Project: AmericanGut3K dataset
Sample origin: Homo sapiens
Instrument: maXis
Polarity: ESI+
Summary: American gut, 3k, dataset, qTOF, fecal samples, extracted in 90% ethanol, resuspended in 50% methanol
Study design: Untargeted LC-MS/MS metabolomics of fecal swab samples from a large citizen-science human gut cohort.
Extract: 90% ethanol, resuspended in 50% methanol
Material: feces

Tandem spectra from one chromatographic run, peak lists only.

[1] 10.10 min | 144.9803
121.9644[1.000], 123.9579[0.040], 131.9611[0.155], 144.9816[0.258]

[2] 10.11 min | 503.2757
135.0020[0.046], 304.6695[0.051], 387.2548[0.046], 399.2312[0.068], 455.2450[0.048], 457.2799[0.115], 458.2866[0.065], 501.3357[0.096], 501.3843[0.058], 503.2818[1.000]

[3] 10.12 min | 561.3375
282.2751[0.069], 336.9850[0.060], 342.2348[0.067], 505.2868[0.057], 515.3133[0.072], 516.3264[0.106], 559.2531[0.071], 559.3828[1.000], 559.5165[0.337], 559.8295[0.065]

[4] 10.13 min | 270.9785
85.0985[0.279], 86.0922[0.180], 99.1200[0.205], 134.9995[1.000], 203.0690[0.393], 205.0634[0.197], 226.1227[0.213], 253.1685[0.188], 254.2511[0.287], 269.2633[0.369]

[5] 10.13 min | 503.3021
118.0831[0.427], 168.0779[0.867], 239.1016[0.413], 356.8241[0.533], 437.2050[0.413], 437.2451[0.467], 457.2689[0.760], 458.2831[0.653], 493.9674[0.400], 501.3224[1.000]

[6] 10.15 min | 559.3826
87.0436[0.194], 129.0620[0.066], 293.1908[0.066], 331.1900[0.080], 371.2431[0.087], 494.0140[0.080], 515.3129[0.097], 557.3549[0.087], 557.3846[0.087], 559.3795[1.000]

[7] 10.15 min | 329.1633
86.0582[0.168], 90.9743[1.000], 102.0911[0.196], 113.0603[0.141], 134.0162[0.179], 135.0001[0.168], 158.9627[0.223], 207.1261[0.185], 283.1435[0.141], 286.9156[0.141]

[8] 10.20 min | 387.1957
80.9442[0.127], 90.9766[0.062], 216.9178[0.062], 320.9675[0.049], 341.1954[0.065], 346.2196[0.043], 371.2146[0.056], 385.2552[0.210], 385.2944[0.101], 387.2000[1.000]

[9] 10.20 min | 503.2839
80.9473[0.046], 82.9464[0.042], 90.9749[0.038], 175.0897[0.040], 267.1650[0.050], 283.1490[0.070], 323.1200[0.066], 393.8750[0.040], 501.3225[0.155], 503.2848[1.000]

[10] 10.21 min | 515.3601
173.0228[0.045], 318.7930[0.041], 330.9638[0.038], 420.0131[0.049], 469.3148[0.053], 498.0517[0.038], 509.8504[0.041], 512.5108[0.046], 513.5072[0.059], 515.3571[1.000]

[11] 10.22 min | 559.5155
87.0428[0.317], 201.0561[0.132], 469.3174[0.150], 493.0098[0.115], 515.0815[0.108], 515.3177[0.258], 536.8787[0.112], 557.3717[0.119], 557.4432[0.136], 559.5152[1.000]

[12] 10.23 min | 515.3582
82.9415[0.056], 90.9739[0.062], 149.0432[0.060], 283.2587[0.067], 341.2474[0.056], 355.2021[0.056], 469.3127[0.095], 512.4997[0.112], 513.3245[0.071], 515.3516[1.000]

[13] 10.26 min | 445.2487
174.0127[0.205], 205.1086[0.248], 309.0712[0.231], 356.1985[0.205], 399.2310[0.308], 400.2573[0.385], 425.4885[0.248], 443.3019[0.479], 443.3283[1.000], 443.4127[0.222]

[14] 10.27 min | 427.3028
90.9733[0.110], 205.1014[0.058], 258.9557[0.038], 340.3055[0.042], 359.1446[0.038], 366.1317[0.053], 383.1021[0.042], 425.2016[0.052], 425.4582[0.045], 427.3037[1.000]

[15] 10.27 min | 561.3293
173.1629[0.082], 190.8845[0.068], 318.1426[0.086], 415.2269[0.078], 515.3275[0.093], 558.0294[0.068], 558.3965[0.072], 559.3819[0.897], 559.5191[0.677], 561.3246[1.000]

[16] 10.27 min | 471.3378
107.9656[0.694], 134.0878[0.572], 251.0501[0.572], 301.1729[0.572], 335.9936[0.755], 379.3416[0.612], 426.3440[0.796], 456.2885[0.572], 468.3245[0.653], 469.3609[1.000]

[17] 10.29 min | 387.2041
89.1133[0.046], 90.9787[0.070], 216.9234[0.096], 217.9304[0.050], 252.2849[0.048], 283.1543[0.060], 341.1904[0.104], 385.2646[0.250], 385.2859[0.210], 387.1988[1.000]

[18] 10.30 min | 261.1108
90.9727[1.000], 108.9830[0.889], 187.1311[0.639], 189.0857[0.750], 191.9943[0.667], 235.0887[0.945], 245.1494[0.472]

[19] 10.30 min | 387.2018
80.9470[0.092], 159.9964[0.044], 168.0816[0.044], 318.1731[0.054], 338.3333[0.049], 339.3059[0.044], 341.1914[0.059], 385.1862[0.058], 385.2511[0.245], 387.1963[1.000]

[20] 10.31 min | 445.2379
177.0531[0.076], 238.9554[0.055], 263.1614[0.041], 399.2393[0.087], 400.9940[0.035], 441.8716[0.055], 443.1337[0.046], 443.2911[0.140], 443.3358[0.103], 445.2404[1.000]

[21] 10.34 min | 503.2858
231.0952[0.061], 399.2277[0.070], 400.2408[0.051], 437.1858[0.081], 457.2823[0.063], 458.9565[0.050], 500.4953[0.054], 501.3051[0.047], 501.3372[0.047], 503.2835[1.000]

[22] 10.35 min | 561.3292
90.9792[0.055], 163.0009[0.049], 254.9781[0.039], 515.3238[0.093], 536.3448[0.040], 558.9312[0.044], 559.3796[0.980], 559.4598[0.058], 559.5169[0.569], 561.3242[1.000]

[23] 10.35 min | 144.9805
121.9645[1.000], 123.9608[0.025], 131.9591[0.176], 144.9801[0.399]

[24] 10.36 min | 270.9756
85.0998[0.313], 99.1117[0.522], 123.0868[0.283], 124.0845[0.328], 135.0006[1.000], 137.0056[0.388], 154.0771[0.358], 202.9645[0.254], 230.1330[0.388]

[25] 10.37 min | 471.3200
135.0031[0.778], 135.1135[0.778], 236.9964[0.972], 337.0974[0.778], 425.4147[0.806], 427.3372[0.806], 468.3639[0.944], 469.2314[1.000], 469.2912[0.750], 469.3816[0.917]

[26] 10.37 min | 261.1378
81.0317[0.536], 116.9715[0.482], 124.0777[0.518], 128.0603[0.482], 135.0016[1.000], 149.8838[0.678], 168.9890[0.446], 175.0318[0.500], 205.0059[0.464], 228.8962[0.518]

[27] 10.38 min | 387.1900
150.9599[0.087], 154.0620[0.119], 218.9166[0.253], 283.1534[0.154], 328.2117[0.142], 341.1776[0.257], 343.2109[0.099], 385.1228[0.130], 385.2073[0.091], 385.2574[1.000]

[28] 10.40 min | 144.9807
90.9330[0.021], 121.9646[1.000], 131.9611[0.127], 144.9808[0.117]

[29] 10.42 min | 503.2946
89.0489[0.344], 232.9837[0.374], 262.1561[0.273], 437.1900[0.323], 457.2793[1.000], 458.2881[0.283], 460.4640[0.404], 465.0089[0.253], 498.8381[0.263], 501.3409[0.404]

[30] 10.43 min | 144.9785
87.0419[0.033], 121.9642[1.000], 123.9643[0.034], 131.9607[0.111], 144.9796[0.235]
